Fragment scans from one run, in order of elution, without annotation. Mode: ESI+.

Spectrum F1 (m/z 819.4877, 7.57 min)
- Masse 819.492 Int. 100
- Masse 695.411 Int. 4
- Masse 504.314 Int. 4
- Masse 161.138 Int. 4
- Masse 339.324 Int. 4
- Masse 133.088 Int. 4
- Masse 197.252 Int. 4
- Masse 228.144 Int. 4
- Masse 292.175 Int. 4
- Masse 817.546 Int. 4
- Masse 803.535 Int. 4
- Masse 345.171 Int. 4
- Masse 117.095 Int. 3
- Masse 459.321 Int. 3
- Masse 547.249 Int. 3
- Masse 257.083 Int. 3
- Masse 239.148 Int. 3
- Masse 365.150 Int. 3
- Masse 290.223 Int. 3
- Masse 396.251 Int. 3
- Masse 459.275 Int. 3
- Masse 464.312 Int. 3

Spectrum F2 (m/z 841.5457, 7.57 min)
- Masse 841.534 Int. 100
- Masse 445.315 Int. 29
- Masse 367.108 Int. 20
- Masse 839.565 Int. 16
- Masse 489.329 Int. 14
- Masse 323.084 Int. 11
- Masse 401.292 Int. 11
- Masse 411.146 Int. 9
- Masse 401.260 Int. 9
- Masse 428.311 Int. 7
- Masse 279.147 Int. 7
- Masse 402.299 Int. 7
- Masse 357.266 Int. 7
- Masse 357.242 Int. 6
- Masse 555.310 Int. 6
- Masse 238.208 Int. 5
- Masse 551.281 Int. 5
- Masse 487.343 Int. 5
- Masse 425.188 Int. 5
- Masse 437.227 Int. 5
- Masse 534.371 Int. 5
- Masse 535.319 Int. 5

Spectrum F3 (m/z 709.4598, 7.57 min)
- Masse 365.136 Int. 100
- Masse 709.452 Int. 76
- Masse 707.499 Int. 28
- Masse 366.134 Int. 21
- Masse 323.086 Int. 18
- Masse 401.297 Int. 14
- Masse 313.213 Int. 9
- Masse 337.110 Int. 8
- Masse 277.220 Int. 8
- Masse 295.220 Int. 7
- Masse 261.087 Int. 6
- Masse 367.108 Int. 6
- Masse 401.251 Int. 6
- Masse 415.224 Int. 6
- Masse 281.083 Int. 5
- Masse 269.210 Int. 5
- Masse 445.334 Int. 5
- Masse 169.102 Int. 5
- Masse 336.220 Int. 5
- Masse 429.316 Int. 5
- Masse 706.467 Int. 5
- Masse 396.387 Int. 5

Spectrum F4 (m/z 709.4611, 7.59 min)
- Masse 709.451 Int. 100
- Masse 365.127 Int. 85
- Masse 401.282 Int. 46
- Masse 366.140 Int. 31
- Masse 357.262 Int. 30
- Masse 707.502 Int. 25
- Masse 463.189 Int. 11
- Masse 445.318 Int. 10
- Masse 339.248 Int. 10
- Masse 325.203 Int. 9
- Masse 463.238 Int. 9
- Masse 707.413 Int. 9
- Masse 419.204 Int. 9
- Masse 367.136 Int. 8
- Masse 491.300 Int. 8
- Masse 323.069 Int. 7
- Masse 549.395 Int. 7
- Masse 705.413 Int. 7
- Masse 169.078 Int. 7
- Masse 337.093 Int. 6
- Masse 503.314 Int. 6
- Masse 270.100 Int. 6

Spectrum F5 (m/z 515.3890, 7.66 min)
- Masse 515.388 Int. 100
- Masse 513.358 Int. 16
- Masse 242.191 Int. 7
- Masse 237.034 Int. 6
- Masse 197.086 Int. 5
- Masse 496.349 Int. 5
- Masse 191.084 Int. 5
- Masse 191.173 Int. 5
- Masse 163.145 Int. 5
- Masse 202.027 Int. 4
- Masse 237.106 Int. 4
- Masse 476.324 Int. 4
- Masse 475.368 Int. 4
- Masse 495.294 Int. 4
- Masse 171.112 Int. 4
- Masse 263.087 Int. 4
- Masse 141.093 Int. 4
- Masse 411.122 Int. 4
- Masse 329.178 Int. 4
- Masse 337.162 Int. 4
- Masse 339.291 Int. 4
- Masse 513.314 Int. 4

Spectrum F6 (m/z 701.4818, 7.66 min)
- Masse 701.476 Int. 100
- Masse 685.509 Int. 5
- Masse 217.104 Int. 5
- Masse 511.361 Int. 5
- Masse 337.104 Int. 4
- Masse 355.268 Int. 4
- Masse 192.184 Int. 4
- Masse 699.485 Int. 4
- Masse 185.185 Int. 4
- Masse 503.300 Int. 4
- Masse 698.418 Int. 4
- Masse 610.373 Int. 4
- Masse 687.438 Int. 4
- Masse 337.045 Int. 4
- Masse 267.005 Int. 4
- Masse 525.320 Int. 4
- Masse 398.255 Int. 4
- Masse 194.900 Int. 4
- Masse 309.150 Int. 3
- Masse 377.306 Int. 3
- Masse 403.184 Int. 3
- Masse 525.233 Int. 3

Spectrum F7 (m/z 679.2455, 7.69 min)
- Masse 365.131 Int. 100
- Masse 337.104 Int. 61
- Masse 366.136 Int. 22
- Masse 677.433 Int. 16
- Masse 338.102 Int. 12
- Masse 366.102 Int. 8
- Masse 489.305 Int. 6
- Masse 243.094 Int. 5
- Masse 458.192 Int. 5
- Masse 119.084 Int. 4
- Masse 349.185 Int. 4
- Masse 365.025 Int. 4
- Masse 163.113 Int. 4
- Masse 207.147 Int. 4
- Masse 367.144 Int. 4
- Masse 679.251 Int. 4
- Masse 184.095 Int. 4
- Masse 677.508 Int. 4
- Masse 366.018 Int. 4
- Masse 201.135 Int. 3
- Masse 135.116 Int. 3
- Masse 315.273 Int. 3

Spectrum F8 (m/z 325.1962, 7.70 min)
- Masse 325.193 Int. 100
- Masse 265.248 Int. 17
- Masse 97.104 Int. 10
- Masse 143.129 Int. 9
- Masse 214.175 Int. 8
- Masse 154.079 Int. 8
- Masse 197.779 Int. 7
- Masse 253.201 Int. 6
- Masse 183.128 Int. 6
- Masse 199.132 Int. 6
- Masse 268.178 Int. 5
- Masse 306.254 Int. 5
- Masse 281.274 Int. 5
- Masse 283.318 Int. 4
- Masse 109.099 Int. 3
- Masse 283.253 Int. 3
- Masse 191.176 Int. 2

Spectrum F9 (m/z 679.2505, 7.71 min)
- Masse 365.135 Int. 100
- Masse 337.104 Int. 49
- Masse 366.139 Int. 23
- Masse 338.111 Int. 13
- Masse 677.429 Int. 8
- Masse 366.093 Int. 8
- Masse 293.219 Int. 6
- Masse 325.195 Int. 5
- Masse 351.251 Int. 5
- Masse 405.258 Int. 4
- Masse 175.139 Int. 4
- Masse 183.102 Int. 4
- Masse 310.287 Int. 4
- Masse 459.332 Int. 4
- Masse 207.170 Int. 4
- Masse 127.073 Int. 4
- Masse 113.137 Int. 3
- Masse 309.287 Int. 3
- Masse 583.543 Int. 3
- Masse 401.266 Int. 3
- Masse 255.225 Int. 3
- Masse 397.174 Int. 3

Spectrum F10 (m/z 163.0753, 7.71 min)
- Masse 105.035 Int. 100
- Masse 105.876 Int. 5

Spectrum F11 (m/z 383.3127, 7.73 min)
- Masse 383.309 Int. 100
- Masse 338.346 Int. 35
- Masse 381.348 Int. 19
- Masse 173.035 Int. 14
- Masse 236.131 Int. 13
- Masse 300.224 Int. 13
- Masse 169.045 Int. 12
- Masse 183.030 Int. 12
- Masse 227.162 Int. 12
- Masse 261.117 Int. 12
- Masse 145.072 Int. 11
- Masse 121.105 Int. 11
- Masse 186.984 Int. 11
- Masse 97.060 Int. 10
- Masse 98.987 Int. 10
- Masse 109.060 Int. 10
- Masse 381.282 Int. 10
- Masse 260.175 Int. 10
- Masse 338.300 Int. 10
- Masse 267.261 Int. 9
- Masse 254.992 Int. 9
- Masse 168.155 Int. 8

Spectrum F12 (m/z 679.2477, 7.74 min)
- Masse 365.134 Int. 100
- Masse 337.105 Int. 53
- Masse 366.145 Int. 26
- Masse 677.431 Int. 12
- Masse 677.362 Int. 10
- Masse 217.112 Int. 10
- Masse 677.478 Int. 10
- Masse 659.535 Int. 9
- Masse 167.113 Int. 9
- Masse 299.148 Int. 9
- Masse 481.237 Int. 9
- Masse 177.118 Int. 8
- Masse 201.164 Int. 8
- Masse 502.300 Int. 8
- Masse 367.112 Int. 7
- Masse 677.292 Int. 7
- Masse 255.175 Int. 7
- Masse 338.085 Int. 7
- Masse 663.574 Int. 7
- Masse 100.946 Int. 7
- Masse 337.009 Int. 7
- Masse 418.242 Int. 7

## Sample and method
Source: Homo sapiens
Instrument: maXis
Method: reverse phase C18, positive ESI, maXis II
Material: skin swab
Clinical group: deceased
Extract: 80% methanol
Treatment: decomposition of donor body outdoors
Project: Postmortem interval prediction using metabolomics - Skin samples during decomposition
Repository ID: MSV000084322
